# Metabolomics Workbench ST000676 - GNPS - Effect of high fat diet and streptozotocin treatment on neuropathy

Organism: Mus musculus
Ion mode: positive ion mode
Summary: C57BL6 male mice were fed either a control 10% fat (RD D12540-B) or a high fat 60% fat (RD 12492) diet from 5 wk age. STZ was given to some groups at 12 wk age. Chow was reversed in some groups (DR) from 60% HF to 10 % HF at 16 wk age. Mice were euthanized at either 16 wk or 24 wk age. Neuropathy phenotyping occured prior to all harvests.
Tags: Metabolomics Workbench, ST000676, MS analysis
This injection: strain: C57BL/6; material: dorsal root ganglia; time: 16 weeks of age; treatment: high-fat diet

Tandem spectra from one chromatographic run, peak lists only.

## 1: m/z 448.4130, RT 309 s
intense [above 20% of base peak]:
378.373, 402.376, 448.417
moderate [5-20%]:
149.028, 320.303, 413.389
faint [below 5%]:
97.074

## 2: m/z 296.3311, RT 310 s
intense [above 20% of base peak]:
149.023, 296.331
moderate [5-20%]:
205.085, 279.159
faint [below 5%]:
121.028

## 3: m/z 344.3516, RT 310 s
intense [above 20% of base peak]:
327.076, 344.351
moderate [5-20%]:
98.985, 215.031, 282.315, 327.008, 327.345
faint [below 5%]:
152.064, 153.069, 233.035, 251.001, 268.300, 303.141, 327.196

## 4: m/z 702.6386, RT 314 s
intense [above 20% of base peak]:
312.363, 702.633
moderate [5-20%]:
184.073
faint [below 5%]:
185.076, 312.318

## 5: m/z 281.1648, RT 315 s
intense [above 20% of base peak]:
149.023, 150.027, 151.029, 281.166
moderate [5-20%]:
206.090, 207.090
faint [below 5%]:
66.047, 121.027, 122.031, 123.031, 205.088

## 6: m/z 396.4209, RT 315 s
intense [above 20% of base peak]:
396.416
moderate [5-20%]:
118.094, 378.370
faint [below 5%]:
57.075, 59.061, 59.075, 312.352, 336.371, 379.289, 379.353

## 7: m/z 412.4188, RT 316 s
intense [above 20% of base peak]:
284.293, 356.355, 395.387
moderate [5-20%]:
59.062, 282.318, 340.370, 352.351, 366.366, 368.379, 394.401, 394.430, 394.446
faint [below 5%]:
355.239, 356.389

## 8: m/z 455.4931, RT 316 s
intense [above 20% of base peak]:
88.113, 368.388, 455.496
moderate [5-20%]:
284.300, 414.267
faint [below 5%]:
301.140, 413.265

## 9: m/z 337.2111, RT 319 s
intense [above 20% of base peak]:
59.063, 337.211
faint [below 5%]:
57.070, 59.086, 71.087, 81.073, 85.106, 165.161, 214.960, 319.327

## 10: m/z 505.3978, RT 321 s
intense [above 20% of base peak]:
505.402
moderate [5-20%]:
59.061, 376.200, 392.280
faint [below 5%]:
59.073

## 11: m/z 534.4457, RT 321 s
intense [above 20% of base peak]:
88.114, 363.170, 517.344, 534.445
moderate [5-20%]:
164.016, 256.304, 312.363, 397.045, 457.287, 475.296
faint [below 5%]:
369.021, 517.366

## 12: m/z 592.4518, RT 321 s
intense [above 20% of base peak]:
312.358, 313.365, 314.369, 592.455
faint [below 5%]:
276.149, 278.173, 304.157, 314.335, 322.158, 575.444

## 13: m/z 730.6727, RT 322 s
intense [above 20% of base peak]:
312.359, 340.394, 391.281
moderate [5-20%]:
284.326, 340.356, 730.682
faint [below 5%]:
149.020, 167.032, 279.163, 340.347, 391.305

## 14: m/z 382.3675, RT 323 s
intense [above 20% of base peak]:
256.261, 282.314, 298.305, 336.355, 340.317, 341.361
moderate [5-20%]:
57.072, 85.095, 102.126, 103.133, 104.079, 280.299, 324.364, 338.341

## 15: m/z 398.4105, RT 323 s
intense [above 20% of base peak]:
59.065, 282.318, 340.362, 356.352, 380.357, 380.425
moderate [5-20%]:
338.348, 380.401, 381.368
faint [below 5%]:
156.100, 338.372, 349.319, 353.363, 380.390

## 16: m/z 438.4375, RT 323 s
intense [above 20% of base peak]:
380.391
moderate [5-20%]:
59.065, 285.167, 298.311, 298.327, 312.365, 354.382, 378.129, 378.301, 380.347, 393.283, 397.282, 397.301, 420.424

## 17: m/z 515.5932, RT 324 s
intense [above 20% of base peak]:
515.597
faint [below 5%]:
88.114, 125.110, 355.327, 414.269

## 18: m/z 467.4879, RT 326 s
intense [above 20% of base peak]:
380.389, 467.490
moderate [5-20%]:
88.112, 439.437
faint [below 5%]:
59.062, 235.167, 281.143, 368.371, 407.232, 409.374, 449.410, 449.439, 450.414, 450.435

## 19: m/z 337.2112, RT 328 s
intense [above 20% of base peak]:
59.063, 337.213
faint [below 5%]:
71.089, 84.079, 85.101, 109.101, 279.086

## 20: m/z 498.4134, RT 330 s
intense [above 20% of base peak]:
165.092, 193.086, 211.097, 463.379, 498.418
moderate [5-20%]:
422.437, 440.441, 440.458, 481.383
faint [below 5%]:
109.099, 137.094, 326.380, 372.978, 449.416

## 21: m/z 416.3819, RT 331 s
intense [above 20% of base peak]:
59.064, 356.374, 399.249, 399.338, 416.388
moderate [5-20%]:
101.060, 115.075, 129.056, 255.194, 356.208, 399.310
faint [below 5%]:
88.108

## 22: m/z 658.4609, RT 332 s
intense [above 20% of base peak]:
301.141, 304.201, 641.535
moderate [5-20%]:
305.293, 467.387
faint [below 5%]:
292.201, 302.145, 380.315, 380.386, 413.313, 495.452, 593.375, 641.501, 641.582

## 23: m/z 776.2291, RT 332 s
intense [above 20% of base peak]:
371.101, 776.238
moderate [5-20%]:
223.064, 281.052, 341.022, 355.066, 429.088, 445.115, 503.112, 519.136, 593.455, 741.199, 741.222
faint [below 5%]:
389.099

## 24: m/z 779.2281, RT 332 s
intense [above 20% of base peak]:
779.223
moderate [5-20%]:
184.069, 281.050, 283.054, 354.378, 356.073, 358.074, 371.098, 446.098, 505.102, 744.173
faint [below 5%]:
342.024, 374.101, 448.111

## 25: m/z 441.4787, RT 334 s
intense [above 20% of base peak]:
88.113, 354.370, 441.477
faint [below 5%]:
340.359, 424.421

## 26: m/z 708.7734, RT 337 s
intense [above 20% of base peak]:
354.372, 355.376
faint [below 5%]:
382.403, 383.406

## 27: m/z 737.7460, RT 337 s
intense [above 20% of base peak]:
384.383, 552.506, 596.473
moderate [5-20%]:
298.343, 326.348, 354.377, 383.401, 412.422, 468.412
faint [below 5%]:
355.381, 366.374, 382.412, 554.483, 678.486

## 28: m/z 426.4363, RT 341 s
intense [above 20% of base peak]:
282.315, 370.366, 426.436
moderate [5-20%]:
59.063, 111.083, 281.209, 310.345, 340.356, 352.354, 352.381, 368.376, 408.433, 409.395
faint [below 5%]:
83.091

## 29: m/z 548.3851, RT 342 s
intense [above 20% of base peak]:
363.172, 419.233, 475.295
moderate [5-20%]:
307.109, 472.416, 548.386
faint [below 5%]:
251.043, 270.323, 282.319, 490.404, 490.425, 490.444, 531.398, 531.421

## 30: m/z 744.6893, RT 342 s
intense [above 20% of base peak]:
298.343, 354.408, 744.681
moderate [5-20%]:
354.373, 391.288
faint [below 5%]:
326.390, 447.400, 727.549
